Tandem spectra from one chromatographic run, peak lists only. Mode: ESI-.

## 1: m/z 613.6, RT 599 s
m/z 283.3: 100 | 284.3: 15

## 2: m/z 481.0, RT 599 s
m/z 126.9: 20 | 421.3: 4 | 481.0: 100

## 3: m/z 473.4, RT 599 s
m/z 473.3: 15 | 473.4: 100

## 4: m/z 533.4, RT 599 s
m/z 126.9: 11 | 460.3: 3 | 473.4: 100 | 474.4: 27 | 475.4: 8

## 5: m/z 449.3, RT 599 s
m/z 363.2: 100 | 364.2: 38 | 405.3: 24 | 433.3: 32 | 434.3: 28

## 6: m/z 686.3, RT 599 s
m/z 126.9: 44 | 134.9: 26 | 312.3: 60 | 313.3: 35 | 314.3: 18 | 324.3: 17 | 426.3: 21 | 477.3: 19 | 497.3: 23 | 641.6: 100 | 642.6: 32

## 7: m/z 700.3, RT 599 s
m/z 154.0: 6 | 265.0: 5 | 305.0: 5 | 312.3: 100 | 313.3: 23 | 456.3: 10 | 476.3: 19 | 477.3: 5 | 496.3: 14 | 497.3: 6 | 516.3: 12 | 641.6: 48 | 642.6: 7

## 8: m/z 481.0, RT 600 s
m/z 108.7: 2 | 126.9: 22 | 421.4: 1 | 480.9: 1 | 481.0: 100

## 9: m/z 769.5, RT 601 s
m/z 126.9: 100 | 153.0: 13 | 255.2: 17 | 303.2: 5 | 767.5: 21 | 769.5: 46

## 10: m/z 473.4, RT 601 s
m/z 387.3: 11 | 473.4: 100

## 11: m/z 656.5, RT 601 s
m/z 126.9: 23 | 593.3: 23 | 656.1: 16 | 656.5: 100

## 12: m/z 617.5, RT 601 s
m/z 283.3: 76 | 284.3: 54 | 363.2: 87 | 364.2: 23 | 391.2: 19 | 530.8: 15 | 531.4: 98 | 532.4: 29 | 601.5: 100 | 602.5: 16 | 617.5: 50

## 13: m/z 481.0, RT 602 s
m/z 126.9: 28 | 480.9: 4 | 481.0: 100

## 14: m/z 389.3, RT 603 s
m/z 329.3: 100

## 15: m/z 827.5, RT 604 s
m/z 247.2: 74 | 248.2: 11 | 301.2: 100 | 302.2: 18 | 483.3: 4 | 537.3: 11 | 767.5: 4

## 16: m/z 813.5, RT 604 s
m/z 126.9: 8 | 235.1: 5 | 247.2: 72 | 248.2: 9 | 253.1: 5 | 255.2: 5 | 301.2: 100 | 302.2: 21 | 483.3: 6 | 508.1: 3 | 537.3: 14 | 727.5: 6 | 795.5: 4 | 813.5: 7 | 813.5: 4

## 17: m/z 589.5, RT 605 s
m/z 113.0: 20 | 126.9: 7 | 196.9: 6 | 241.2: 100 | 255.2: 25 | 257.2: 6 | 283.3: 10 | 333.2: 8 | 347.2: 21 | 534.4: 9 | 589.5: 74

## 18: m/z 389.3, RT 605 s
m/z 329.3: 100

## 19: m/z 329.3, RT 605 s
m/z 283.3: 56 | 313.3: 10 | 314.3: 5 | 329.3: 100

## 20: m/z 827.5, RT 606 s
m/z 247.2: 70 | 248.2: 11 | 253.1: 6 | 301.2: 100 | 302.2: 18 | 483.3: 6 | 537.3: 11 | 538.3: 7 | 767.5: 3

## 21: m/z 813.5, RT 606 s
m/z 101.0: 4 | 126.9: 6 | 235.1: 3 | 247.2: 76 | 248.2: 20 | 253.1: 4 | 262.8: 5 | 301.2: 100 | 302.2: 18 | 303.2: 4 | 537.3: 13 | 538.3: 4 | 727.4: 4 | 813.5: 8

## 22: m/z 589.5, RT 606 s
m/z 113.0: 19 | 116.9: 15 | 241.2: 88 | 242.2: 10 | 255.2: 21 | 283.3: 18 | 333.2: 16 | 347.2: 23 | 533.3: 17 | 587.5: 10 | 589.4: 100

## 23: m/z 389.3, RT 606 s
m/z 329.3: 100

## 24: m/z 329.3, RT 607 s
m/z 283.3: 47 | 311.3: 18 | 313.3: 14 | 329.3: 100

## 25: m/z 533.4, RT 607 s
m/z 126.9: 7 | 161.1: 4 | 457.3: 3 | 473.4: 100 | 474.4: 40 | 475.4: 8 | 533.4: 8 | 533.4: 4

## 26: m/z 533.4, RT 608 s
m/z 126.9: 11 | 473.4: 100 | 474.4: 39 | 475.4: 12 | 533.4: 5

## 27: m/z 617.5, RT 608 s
m/z 255.2: 16 | 333.2: 14 | 363.2: 100 | 364.2: 21 | 531.4: 67 | 532.4: 18 | 533.4: 13 | 584.7: 14 | 601.5: 76 | 602.5: 39 | 603.5: 15 | 617.4: 20 | 617.5: 30 | 617.5: 15

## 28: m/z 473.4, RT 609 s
m/z 102.2: 11 | 473.4: 100

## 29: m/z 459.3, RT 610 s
m/z 370.8: 27 | 393.3: 27 | 459.3: 100

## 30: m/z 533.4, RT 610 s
m/z 126.9: 12 | 473.4: 100 | 474.4: 29 | 475.4: 9 | 533.4: 5

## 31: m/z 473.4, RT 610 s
m/z 387.3: 12 | 473.3: 12 | 473.4: 100

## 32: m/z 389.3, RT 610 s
m/z 329.3: 100

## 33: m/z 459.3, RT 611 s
m/z 459.3: 100

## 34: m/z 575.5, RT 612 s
m/z 241.2: 51 | 242.2: 13 | 256.2: 13 | 333.2: 16 | 509.3: 12 | 528.4: 13 | 575.4: 53 | 575.5: 100

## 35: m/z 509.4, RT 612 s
m/z 126.9: 100 | 434.3: 67

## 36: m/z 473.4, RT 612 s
m/z 466.2: 9 | 473.4: 100

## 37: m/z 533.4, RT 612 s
m/z 126.9: 14 | 473.4: 100 | 474.4: 27 | 475.4: 8 | 533.4: 5

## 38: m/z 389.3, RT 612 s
m/z 329.3: 100

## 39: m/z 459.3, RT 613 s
m/z 245.2: 4 | 459.3: 100

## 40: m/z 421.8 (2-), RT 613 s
m/z 366.2: 100

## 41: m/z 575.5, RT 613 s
m/z 125.1: 15 | 126.9: 22 | 241.2: 93 | 333.2: 18 | 355.3: 13 | 575.4: 63 | 575.5: 100

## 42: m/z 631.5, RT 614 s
m/z 126.9: 37 | 253.2: 30 | 631.5: 100

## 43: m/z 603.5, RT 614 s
m/z 126.9: 100 | 269.2: 5 | 333.2: 7 | 603.5: 22

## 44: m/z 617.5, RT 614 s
m/z 283.3: 22 | 363.2: 100 | 364.2: 29 | 531.4: 66 | 532.4: 49 | 533.4: 19 | 601.4: 67 | 602.5: 41 | 617.5: 30

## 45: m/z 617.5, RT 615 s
m/z 203.9: 13 | 283.3: 14 | 284.3: 27 | 363.2: 96 | 364.2: 33 | 365.2: 13 | 531.4: 100 | 532.4: 22 | 601.4: 88 | 602.5: 60 | 617.5: 78

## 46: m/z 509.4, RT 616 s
m/z 126.9: 100

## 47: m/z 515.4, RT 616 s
m/z 471.4: 11 | 515.4: 100

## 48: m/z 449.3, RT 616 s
m/z 162.1: 11 | 363.2: 100 | 364.2: 50 | 433.3: 82 | 434.3: 32 | 435.3: 14

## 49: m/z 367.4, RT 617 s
m/z 126.9: 18 | 367.4: 100

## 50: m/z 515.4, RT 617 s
m/z 515.4: 100

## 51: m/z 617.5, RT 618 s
m/z 126.9: 20 | 284.3: 29 | 363.2: 100 | 364.2: 19 | 364.2: 46 | 531.4: 88 | 532.4: 33 | 601.4: 65 | 602.5: 47 | 603.5: 21 | 617.5: 64

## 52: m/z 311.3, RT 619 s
m/z 310.3: 5 | 311.3: 100

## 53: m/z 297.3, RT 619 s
m/z 221.1: 86 | 297.3: 100

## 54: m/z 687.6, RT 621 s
m/z 126.9: 50 | 170.8: 12 | 312.3: 15 | 387.6: 23 | 641.6: 100 | 642.6: 62 | 643.6: 14

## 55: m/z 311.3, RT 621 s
m/z 311.3: 100

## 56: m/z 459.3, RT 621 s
m/z 459.3: 100

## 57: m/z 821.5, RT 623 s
m/z 126.9: 26 | 692.4: 7 | 819.4: 16 | 819.5: 9 | 821.3: 8 | 821.5: 100

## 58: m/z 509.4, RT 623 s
m/z 126.9: 100

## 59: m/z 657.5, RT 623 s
m/z 255.2: 61 | 257.2: 12 | 281.2: 24 | 321.0: 13 | 611.3: 17 | 657.5: 100

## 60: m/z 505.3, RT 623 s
m/z 459.3: 100 | 460.3: 34 | 461.3: 4

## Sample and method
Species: Asparagopsis taxiformis
Acquired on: Bruker timsTOF
Material: gametophyte thalli
Time: Fall
Sampling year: 2022
This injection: chromatography: Reversed phase; Phenomenex Kinetex C18 (50 x 2.1mm,1.7um); month: 10
Dataset: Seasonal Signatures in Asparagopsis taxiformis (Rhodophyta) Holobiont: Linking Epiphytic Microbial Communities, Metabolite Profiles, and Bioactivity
